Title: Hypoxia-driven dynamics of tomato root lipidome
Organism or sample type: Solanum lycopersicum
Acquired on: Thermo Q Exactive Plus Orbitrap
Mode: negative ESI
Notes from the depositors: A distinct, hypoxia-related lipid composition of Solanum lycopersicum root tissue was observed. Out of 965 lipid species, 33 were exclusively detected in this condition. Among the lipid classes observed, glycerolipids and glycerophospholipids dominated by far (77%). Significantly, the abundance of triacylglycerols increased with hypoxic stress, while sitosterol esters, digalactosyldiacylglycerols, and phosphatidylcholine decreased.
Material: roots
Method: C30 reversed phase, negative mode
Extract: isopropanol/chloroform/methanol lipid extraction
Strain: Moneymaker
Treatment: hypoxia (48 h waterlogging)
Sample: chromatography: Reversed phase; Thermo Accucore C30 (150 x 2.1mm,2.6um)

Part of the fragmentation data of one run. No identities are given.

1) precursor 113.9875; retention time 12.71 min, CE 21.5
moz = [59.049, 68.994, 69.998, 97.930, 113.988]
relInt = [3, 100, 98, 8, 21]

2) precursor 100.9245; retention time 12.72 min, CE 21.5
moz = [99.924, 100.902, 100.924, 100.932]
relInt = [39, 1, 42, 100]

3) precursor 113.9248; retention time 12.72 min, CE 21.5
moz = [68.994, 69.998, 97.930, 113.925]
relInt = [100, 93, 8, 73]

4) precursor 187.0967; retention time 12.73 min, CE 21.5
moz = [85.930, 98.938, 99.925, 113.924, 125.096, 142.897, 143.897, 144.011, 149.814, 158.891, 159.893, 183.123, 187.097]
relInt = [3, 4, 4, 4, 45, 7, 9, 3, 4, 18, 16, 3, 100]

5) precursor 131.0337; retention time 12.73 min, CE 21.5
moz = [87.043, 99.924, 113.925, 120.146]
relInt = [69, 51, 100, 18]

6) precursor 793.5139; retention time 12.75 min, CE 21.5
moz = [70.876, 77.085, 126.013, 158.184, 187.224, 223.879, 415.447, 546.671, 793.514]
relInt = [11, 2, 2, 2, 2, 2, 2, 2, 100]

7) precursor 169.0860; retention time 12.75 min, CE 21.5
moz = [69.062, 71.049, 125.060, 125.096, 169.086]
relInt = [5, 7, 7, 100, 34]

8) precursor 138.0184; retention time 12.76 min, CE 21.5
moz = [51.461, 71.184, 71.188, 74.614, 108.020, 110.375, 111.665, 112.213, 132.120, 138.018]
relInt = [5, 9, 10, 6, 7, 6, 5, 5, 6, 100]

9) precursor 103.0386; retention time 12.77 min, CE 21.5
moz = [57.033, 59.049, 59.056, 103.038]
relInt = [100, 15, 11, 28]

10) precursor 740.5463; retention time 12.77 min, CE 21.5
moz = [71.061, 152.994, 172.902, 232.032, 235.254, 241.217, 280.239, 288.293, 377.211, 469.256, 541.251, 680.828, 740.546]
relInt = [2, 5, 2, 2, 2, 17, 2, 53, 3, 2, 3, 2, 100]

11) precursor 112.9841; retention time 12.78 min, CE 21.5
moz = [68.994, 112.984]
relInt = [100, 11]

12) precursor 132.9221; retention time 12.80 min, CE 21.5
moz = [100.932, 115.919, 116.920, 132.922]
relInt = [5, 100, 5, 21]

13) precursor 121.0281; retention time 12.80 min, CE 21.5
moz = [50.049, 58.253, 70.791, 90.363, 105.452, 107.089, 109.594, 121.028]
relInt = [3, 3, 17, 3, 3, 3, 3, 100]

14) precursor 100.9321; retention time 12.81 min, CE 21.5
moz = [62.964, 62.967, 100.932]
relInt = [3, 3, 100]

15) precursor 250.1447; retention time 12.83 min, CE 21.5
moz = [134.986, 219.951, 250.144]
relInt = [5, 5, 100]

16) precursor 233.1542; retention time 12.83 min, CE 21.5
moz = [57.235, 70.177, 70.181, 83.049, 95.520, 97.267, 98.193, 107.149, 112.552, 138.234, 233.154]
relInt = [2, 4, 14, 4, 2, 2, 2, 2, 2, 2, 100]

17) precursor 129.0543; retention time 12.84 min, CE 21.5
moz = [58.549, 58.834, 62.657, 71.185, 84.983, 85.028, 91.760, 105.337, 129.055]
relInt = [22, 22, 29, 100, 44, 39, 20, 20, 29]

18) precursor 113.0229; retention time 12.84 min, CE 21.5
moz = [68.994]
relInt = [100]

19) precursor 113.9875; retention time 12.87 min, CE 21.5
moz = [68.994, 69.998, 70.896, 84.101, 113.987]
relInt = [100, 79, 30, 6, 19]

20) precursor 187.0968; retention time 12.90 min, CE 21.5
moz = [125.096, 142.897, 158.892, 159.893, 187.097]
relInt = [35, 4, 8, 7, 100]

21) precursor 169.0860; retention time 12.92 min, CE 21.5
moz = [83.049, 125.096, 157.921, 169.086]
relInt = [7, 100, 6, 29]

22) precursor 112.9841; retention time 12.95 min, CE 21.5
moz = [68.994, 112.984]
relInt = [100, 9]

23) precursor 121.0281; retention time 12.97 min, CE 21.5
moz = [52.733, 71.184, 76.303, 85.581, 117.692, 121.028]
relInt = [4, 17, 3, 3, 4, 100]

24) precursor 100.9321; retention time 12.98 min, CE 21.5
moz = [99.924, 100.925, 100.932, 101.023]
relInt = [27, 28, 100, 5]

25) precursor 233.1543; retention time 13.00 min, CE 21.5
moz = [54.972, 62.973, 69.011, 83.049, 174.191, 233.154]
relInt = [1, 2, 47, 2, 2, 100]

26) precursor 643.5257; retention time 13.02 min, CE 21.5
moz = [68.994, 112.984]
relInt = [12, 100]

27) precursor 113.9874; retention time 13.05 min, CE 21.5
moz = [68.994, 69.998, 70.915, 70.919, 99.123, 113.987]
relInt = [100, 85, 15, 25, 7, 21]

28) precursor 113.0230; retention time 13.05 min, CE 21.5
moz = [68.994]
relInt = [100]

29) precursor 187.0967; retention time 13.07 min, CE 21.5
moz = [54.003, 76.959, 92.102, 125.096, 158.892, 159.892, 187.097]
relInt = [4, 4, 4, 39, 6, 9, 100]

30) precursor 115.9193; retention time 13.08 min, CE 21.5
moz = [99.924, 106.977, 115.919]
relInt = [11, 1, 100]

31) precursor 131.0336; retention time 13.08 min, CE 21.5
moz = [70.057, 87.043, 113.859, 113.925, 131.033]
relInt = [100, 33, 9, 18, 19]

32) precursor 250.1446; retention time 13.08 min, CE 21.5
moz = [104.985, 131.966, 148.003, 151.999, 153.922, 182.145, 250.144]
relInt = [3, 3, 3, 4, 4, 3, 100]

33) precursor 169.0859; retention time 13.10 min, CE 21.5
moz = [67.002, 68.945, 68.949, 71.049, 125.096, 163.064, 169.086]
relInt = [4, 34, 100, 5, 77, 5, 26]

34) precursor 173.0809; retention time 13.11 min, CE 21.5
moz = [59.012, 62.888, 70.899, 101.046, 111.080, 173.081]
relInt = [8, 6, 40, 7, 56, 100]

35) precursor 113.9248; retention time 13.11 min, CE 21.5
moz = [68.994, 69.924, 69.998, 97.930, 113.925]
relInt = [100, 4, 93, 5, 45]

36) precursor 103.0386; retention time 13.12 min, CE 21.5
moz = [57.033, 57.907, 60.967, 92.055, 103.038]
relInt = [100, 15, 19, 16, 29]

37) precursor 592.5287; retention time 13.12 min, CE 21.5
moz = [61.987, 76.070, 131.151, 225.248, 336.338, 395.391, 465.741, 503.676]
relInt = [100, 6, 6, 5, 6, 6, 6, 7]

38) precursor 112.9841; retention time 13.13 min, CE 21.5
moz = [68.994, 112.984]
relInt = [100, 10]

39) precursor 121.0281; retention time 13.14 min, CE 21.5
moz = [52.621, 67.333, 70.791, 73.823, 83.337, 84.073, 121.028]
relInt = [3, 2, 16, 2, 3, 2, 100]

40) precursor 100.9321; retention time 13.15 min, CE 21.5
moz = [99.924, 100.925, 100.932, 101.023]
relInt = [30, 37, 100, 5]
